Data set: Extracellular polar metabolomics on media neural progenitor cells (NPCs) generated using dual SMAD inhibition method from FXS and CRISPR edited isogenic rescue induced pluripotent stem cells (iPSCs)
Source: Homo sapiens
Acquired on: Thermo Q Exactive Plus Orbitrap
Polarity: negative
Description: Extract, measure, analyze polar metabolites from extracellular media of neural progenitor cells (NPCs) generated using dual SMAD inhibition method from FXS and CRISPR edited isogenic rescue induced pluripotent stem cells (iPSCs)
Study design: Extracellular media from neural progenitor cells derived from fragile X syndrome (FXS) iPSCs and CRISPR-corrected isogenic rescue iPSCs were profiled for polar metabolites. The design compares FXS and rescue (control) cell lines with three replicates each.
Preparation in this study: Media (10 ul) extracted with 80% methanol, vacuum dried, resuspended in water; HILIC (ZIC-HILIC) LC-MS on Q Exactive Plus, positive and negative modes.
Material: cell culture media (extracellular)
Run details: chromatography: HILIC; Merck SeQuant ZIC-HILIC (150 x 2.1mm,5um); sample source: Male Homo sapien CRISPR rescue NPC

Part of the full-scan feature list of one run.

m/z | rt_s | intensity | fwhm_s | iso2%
156.056 | 546 | 1.5e5 | 7 | -
120.019 | 546 | 1.5e5 | 4 | -
185.082 | 546 | 1.5e5 | 6 | -
158.035 | 546 | 1.5e5 | 6 | -
211.073 | 546 | 1.4e5 | 10 | -
119.060 | 546 | 1.4e5 | 4 | -
204.088 | 546 | 1.4e5 | 6 | -
205.072 | 546 | 1.4e5 | 6 | -
162.077 | 546 | 1.3e5 | 6 | -
108.055 | 546 | 1.3e5 | 23 | -
89.013 | 546 | 1.3e5 | 4 | -
174.066 | 546 | 1.3e5 | 4 | -
94.991 | 546 | 1.2e5 | 9 | -
169.051 | 546 | 1.2e5 | 6 | -
164.082 | 546 | 1.1e5 | 24 | -
199.061 | 546 | 1.1e5 | 9 | -
191.093 | 546 | 1.1e5 | 4 | -
147.055 | 546 | 1.0e5 | 13 | -
95.012 | 546 | 1.0e5 | 16 | -
126.018 | 546 | 9.6e4 | 13 | -
203.056 | 546 | 9.2e4 | 12 | -
185.046 | 546 | 8.8e4 | 16 | -
487.179 | 546 | 8.3e4 | 22 | -
165.077 | 546 | 8.0e4 | 10 | -
227.068 | 546 | 6.3e4 | 4 | -
217.072 | 546 | 6.2e4 | 16 | -
234.099 | 546 | 5.9e4 | 4 | -
134.017 | 548 | 1.2e5 | 33 | -
79.956 | 548 | 7.0e4 | 9 | -
178.072 | 548 | 7.0e4 | 10 | -
152.001 | 549 | 5.8e5 | 50 | -
377.086 | 549 | 2.8e5 | 21 | 38
287.912 | 549 | 7.7e4 | 63 | -
147.029 | 550 | 3.6e5 | 45 | -
296.038 | 550 | 2.0e5 | 24 | -
180.957 | 550 | 7.8e4 | 14 | -
132.041 | 550 | 6.7e4 | 10 | -
150.055 | 550 | 6.4e4 | 22 | -
80.964 | 552 | 5.0e5 | 6 | -
135.030 | 552 | 1.7e5 | 6 | -
152.970 | 552 | 7.6e4 | 16 | -
163.049 | 552 | 6.5e4 | 25 | -
286.912 | 553 | 4.3e5 | 62 | -
221.067 | 553 | 7.3e4 | 24 | -
94.991 | 555 | 1.4e5 | 10 | -
133.991 | 555 | 8.6e4 | 62 | -
136.935 | 555 | 5.9e4 | 37 | -
135.030 | 556 | 2.0e5 | 6 | -
90.985 | 556 | 1.9e5 | 12 | -
364.889 | 556 | 1.0e5 | 46 | -
156.066 | 556 | 7.0e4 | 12 | -
130.086 | 558 | 7.5e5 | 14 | -
74.992 | 558 | 4.1e5 | 26 | -
161.082 | 558 | 1.5e5 | 17 | -
152.045 | 558 | 1.2e5 | 16 | -
138.030 | 558 | 1.0e5 | 16 | -
146.054 | 558 | 1.0e5 | 12 | -
203.093 | 558 | 1.0e5 | 16 | -
158.071 | 558 | 1.0e5 | 17 | -
164.082 | 558 | 9.9e4 | 16 | -
191.093 | 558 | 9.9e4 | 13 | -
165.077 | 558 | 8.8e4 | 19 | -
96.055 | 558 | 8.7e4 | 14 | -
162.030 | 558 | 7.0e4 | 10 | -
227.068 | 558 | 6.2e4 | 4 | -
145.013 | 559 | 4.6e5 | 13 | -
120.011 | 561 | 5.9e5 | 17 | -
91.029 | 561 | 5.1e5 | 7 | -
133.051 | 561 | 3.2e5 | 13 | -
135.030 | 561 | 1.4e5 | 6 | -
158.126 | 561 | 7.6e4 | 96 | -
151.984 | 562 | 1.3e5 | 19 | -
484.880 | 562 | 1.0e5 | 71 | -
167.996 | 562 | 8.4e4 | 7 | -
261.029 | 562 | 8.3e4 | 20 | -
164.071 | 562 | 7.1e4 | 20 | -
74.006 | 562 | 6.7e4 | 13 | -
140.964 | 562 | 6.3e4 | 26 | -
185.154 | 562 | 6.0e4 | 7 | -
260.999 | 562 | 3.1e5 | 18 | -
172.949 | 563 | 1.1e5 | 22 | -
191.019 | 563 | 8.2e4 | 52 | -
132.019 | 563 | 7.8e4 | 7 | -
137.071 | 563 | 5.9e4 | 33 | -
259.013 | 565 | 1.4e5 | 13 | -
154.086 | 565 | 8.8e4 | 98 | -
167.001 | 565 | 8.5e4 | 14 | -
134.042 | 565 | 7.1e4 | 7 | -
135.067 | 565 | 6.9e4 | 6 | -
157.030 | 565 | 6.7e4 | 65 | -
204.088 | 565 | 6.7e4 | 9 | -
126.019 | 565 | 6.3e4 | 13 | -
288.909 | 566 | 2.0e5 | 62 | -
135.030 | 566 | 1.6e5 | 6 | -
172.969 | 566 | 7.0e4 | 9 | -
180.957 | 568 | 7.7e4 | 12 | -
78.973 | 568 | 6.5e4 | 17 | -
94.992 | 571 | 1.3e5 | 7 | -
172.949 | 571 | 1.2e5 | 19 | -
194.996 | 571 | 6.3e4 | 9 | -
